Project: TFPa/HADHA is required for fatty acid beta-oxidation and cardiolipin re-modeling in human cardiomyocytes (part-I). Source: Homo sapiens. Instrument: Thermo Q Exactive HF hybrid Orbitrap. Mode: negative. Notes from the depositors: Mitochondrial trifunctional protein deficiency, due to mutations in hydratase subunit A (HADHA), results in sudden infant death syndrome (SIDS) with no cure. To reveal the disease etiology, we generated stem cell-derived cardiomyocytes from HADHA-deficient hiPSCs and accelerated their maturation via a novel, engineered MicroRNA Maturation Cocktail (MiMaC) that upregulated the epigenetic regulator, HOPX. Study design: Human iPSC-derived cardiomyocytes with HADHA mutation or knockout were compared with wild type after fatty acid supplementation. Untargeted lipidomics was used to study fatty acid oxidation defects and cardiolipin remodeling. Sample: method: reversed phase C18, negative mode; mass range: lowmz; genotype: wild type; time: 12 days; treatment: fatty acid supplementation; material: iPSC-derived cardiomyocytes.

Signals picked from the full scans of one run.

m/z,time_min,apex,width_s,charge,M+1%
871.6613,6.80,5.7e5,4,-,-
798.6028,6.80,5.3e5,5,1,53
862.5958,6.80,3.4e5,6,1,65
847.6483,6.80,2.7e5,4,-,-
288.0308,6.80,2.3e5,28,-,-
171.0665,6.80,1.4e5,24,-,-
968.6520,6.80,1.3e5,4,1,64
379.2692,6.80,1.2e5,6,-,-
134.0712,6.80,1.2e5,2,-,-
868.6898,6.81,8.5e5,5,1,59
854.6738,6.81,3.0e5,5,1,61
848.5802,6.81,1.9e5,4,1,24
808.6694,6.81,1.7e5,5,-,-
111.0188,6.81,1.3e5,5,-,-
665.5372,6.82,8.1e5,5,1,41
212.0213,6.82,5.1e5,1,-,-
845.6478,6.82,7.9e5,5,1,67
752.5516,6.82,3.8e5,5,1,62
819.6348,6.82,3.8e5,6,-,-
872.6688,6.82,3.2e5,4,1,24
664.5891,6.82,3.1e5,5,-,-
847.6924,6.82,1.8e5,5,1,49
592.5680,6.83,1.8e5,4,1,49
809.6724,6.83,1.2e5,4,-,-
842.6739,6.84,6.5e5,5,1,53
806.6076,6.84,3.8e5,5,1,55
828.6592,6.84,2.7e5,4,1,49
679.6054,6.84,1.8e5,5,-,-
215.8964,6.84,1.4e5,9,-,-
818.6297,6.85,6.0e5,5,-,-
820.6297,6.85,2.7e5,5,1,44
782.6522,6.85,1.2e5,4,-,-
212.9245,6.86,1.5e5,2,-,-
212.0486,6.86,1.4e5,8,-,-
394.2631,6.86,6.3e5,25,-,-
101.9325,6.86,4.2e5,11,-,-
822.6032,6.86,3.1e5,4,1,55
640.5776,6.86,1.9e5,6,-,-
116.9196,6.86,1.4e5,6,-,-
622.5787,6.87,9.4e5,4,1,41
636.5944,6.87,9.0e5,4,1,50
212.1337,6.87,5.6e5,3,-,-
612.5500,6.87,3.2e5,3,1,45
220.0197,6.87,1.8e5,24,-,-
212.0523,6.89,1.4e5,6,-,-
804.5828,6.90,6.4e5,5,1,63
527.4474,6.90,4.4e5,5,1,48
644.5990,6.90,3.2e5,4,1,52
114.9350,6.90,2.5e5,13,-,-
824.6168,6.90,1.2e5,5,-,-
859.6936,6.91,2.7e5,5,1,56
157.0510,6.91,2.1e5,53,-,-
705.5672,6.91,2.0e5,4,1,46
845.6791,6.91,1.6e5,3,1,45
691.5534,6.91,1.3e5,4,-,-
654.5597,6.93,7.4e5,5,-,-
678.6049,6.93,6.1e5,5,1,46
664.5893,6.93,4.1e5,5,1,42
783.6114,6.93,2.0e5,5,1,21
115.9195,6.95,9.5e5,19,-,-
778.5673,6.95,1.6e5,4,-,-
243.9531,6.95,1.6e5,5,-,-
370.2442,6.95,1.4e5,6,-,-
121.9428,6.95,1.3e5,5,-,-
508.3498,6.96,1.5e5,5,-,-
806.6087,6.96,1.3e5,4,1,27
215.8992,6.97,1.4e5,10,-,-
208.3505,6.97,1.4e5,11,-,-
212.0149,6.98,5.3e5,4,-,-
368.2472,6.98,3.3e5,25,-,-
114.9350,6.98,2.6e5,18,-,-
119.9458,6.98,3.4e5,10,-,-
212.0210,7.00,6.4e5,8,-,-
116.9712,7.01,2.0e5,13,-,-
395.2657,7.01,1.6e5,6,-,-
270.9751,7.01,1.3e5,8,-,-
141.0000,7.02,5.0e5,20,1,8
209.0040,7.02,1.2e5,10,-,-
1194.8115,7.03,1.7e5,4,-,-
291.0076,7.03,1.3e5,8,-,-
239.0592,7.04,2.9e5,3,-,-
212.9279,7.04,1.9e5,4,-,-
215.8966,7.04,1.5e5,13,-,-
731.5805,7.04,1.2e5,2,-,-
212.1299,7.05,8.3e5,19,-,-
211.2275,7.05,1.9e5,4,-,-
212.9260,7.05,1.8e5,4,-,-
705.5698,7.06,8.9e5,3,1,47
687.5576,7.06,7.9e5,4,1,34
212.0589,7.06,4.3e5,31,-,-
676.5988,7.06,4.3e5,4,1,64
691.5530,7.06,3.7e5,3,1,57
673.5420,7.06,2.9e5,5,-,-
313.0784,7.06,2.3e5,4,-,-
692.5950,7.06,1.9e5,4,-,-
165.0400,7.06,1.9e5,4,-,-
163.1521,7.06,1.9e5,3,-,-
311.1689,7.06,1.8e5,17,-,-
159.6482,7.06,1.7e5,3,-,-
675.6160,7.06,1.7e5,4,-,-
683.5954,7.06,1.6e5,4,-,-
750.5768,7.06,1.5e5,5,-,-
637.8851,7.06,1.4e5,3,-,-
389.2912,7.06,1.3e5,3,-,-
162.9011,7.07,4.4e5,3,-,-
159.3973,7.07,4.3e5,3,-,-
109.0395,7.07,3.6e5,104,-,-
159.4015,7.07,2.3e5,3,-,-
162.9055,7.07,2.1e5,4,-,-
163.6449,7.07,1.6e5,5,-,-
667.6000,7.07,1.5e5,2,-,-
650.5669,7.07,1.5e5,2,-,-
115.0753,7.07,1.5e5,4,-,-
156.8902,7.07,1.4e5,3,-,-
434.3386,7.07,1.4e5,3,-,-
304.2446,7.07,1.3e5,4,-,-
730.5769,7.07,2.5e5,4,-,-
709.5202,7.07,2.3e5,5,1,55
838.5961,7.07,1.7e5,4,-,-
749.5733,7.08,2.2e5,6,-,-
758.5991,7.09,2.6e5,5,-,-
121.0395,7.09,2.2e5,97,-,-
710.6319,7.10,2.4e5,4,1,23
208.3531,7.10,1.5e5,13,-,-
724.6475,7.11,3.0e5,5,1,46
700.6027,7.13,4.0e5,4,1,61
727.6221,7.13,3.0e5,4,1,57
832.6239,7.13,1.3e5,4,1,40
212.0143,7.14,3.4e5,3,-,-
824.6130,7.14,1.2e5,5,-,-
211.2282,7.14,1.8e5,7,-,-
115.9195,7.15,8.6e5,4,-,-
782.6082,7.15,3.8e5,9,1,71
139.0059,7.15,3.2e5,9,-,-
212.0523,7.15,1.5e5,5,-,-
394.2630,7.16,7.7e5,18,1,23
116.9273,7.16,7.0e5,20,-,-
368.2474,7.16,3.9e5,6,-,-
116.9713,7.16,2.0e5,4,-,-
220.0196,7.16,1.9e5,7,-,-
481.3308,7.16,1.9e5,6,-,-
215.9005,7.16,1.4e5,4,-,-
208.3501,7.16,1.4e5,4,-,-
668.5765,7.16,1.4e5,3,1,62
695.5955,7.16,1.3e5,3,-,-
692.6214,7.16,1.2e5,3,1,32
119.9458,7.17,3.3e5,6,-,-
276.9917,7.17,1.8e5,20,-,-
508.3498,7.17,1.6e5,6,1,53
102.9307,7.17,1.5e5,7,-,-
284.9906,7.17,1.4e5,7,-,-
121.9429,7.17,1.2e5,3,-,-
370.2440,7.17,1.2e5,7,-,-
212.0967,7.17,1.5e5,11,-,-
107.0238,7.18,1.9e5,34,-,-
139.0059,7.20,3.6e5,9,-,-
899.7238,7.20,2.7e5,4,1,43
345.1377,7.20,1.4e5,6,-,-
303.2330,7.20,1.4e5,5,-,-
383.1747,7.20,1.2e5,5,-,-
294.1796,7.20,1.2e5,5,-,-
133.0396,7.20,1.2e5,8,-,-
212.1002,7.21,1.4e5,6,-,-
687.5575,7.23,5.8e5,4,1,41
941.6954,7.23,4.6e5,6,1,51
673.5421,7.23,3.0e5,4,1,46
497.4579,7.23,1.7e5,3,1,27
105.0446,7.23,1.2e5,21,-,-
849.6640,7.23,4.7e5,5,1,56
731.5843,7.23,4.1e5,5,1,46
876.6792,7.23,3.0e5,6,1,41
717.5689,7.23,2.4e5,5,1,55
799.6716,7.23,2.0e5,5,1,54
272.0962,7.23,1.6e5,10,-,-
927.6801,7.23,1.4e5,4,1,51
416.2840,7.23,1.2e5,6,-,-
637.5423,7.23,1.2e5,4,1,56
212.0150,7.24,6.0e5,5,-,-
705.5702,7.24,2.5e5,4,1,55
955.7113,7.24,2.4e5,6,1,62
302.0886,7.24,2.0e5,10,-,-
212.9251,7.26,2.3e5,3,-,-
691.5534,7.26,1.3e5,4,-,-
931.6683,7.27,1.2e5,2,-,-
311.1689,7.29,1.7e5,9,-,-
359.1536,7.29,1.4e5,6,-,-
819.6416,7.29,1.3e5,2,-,-
771.6404,7.29,1.3e5,3,-,-
395.2657,7.30,1.5e5,9,-,-
243.9530,7.30,1.3e5,8,-,-
158.9381,7.31,1.4e5,11,-,-
212.1334,7.32,8.0e5,6,-,-
808.6236,7.32,2.0e5,6,-,-
119.9458,7.32,3.1e5,4,-,-
116.9712,7.32,2.6e5,5,-,-
211.2270,7.34,2.0e5,4,-,-
116.9273,7.34,6.1e5,2,-,-
369.2409,7.34,5.6e5,13,-,-
211.2297,7.34,1.3e5,5,-,-
641.5372,7.35,4.0e5,4,1,35
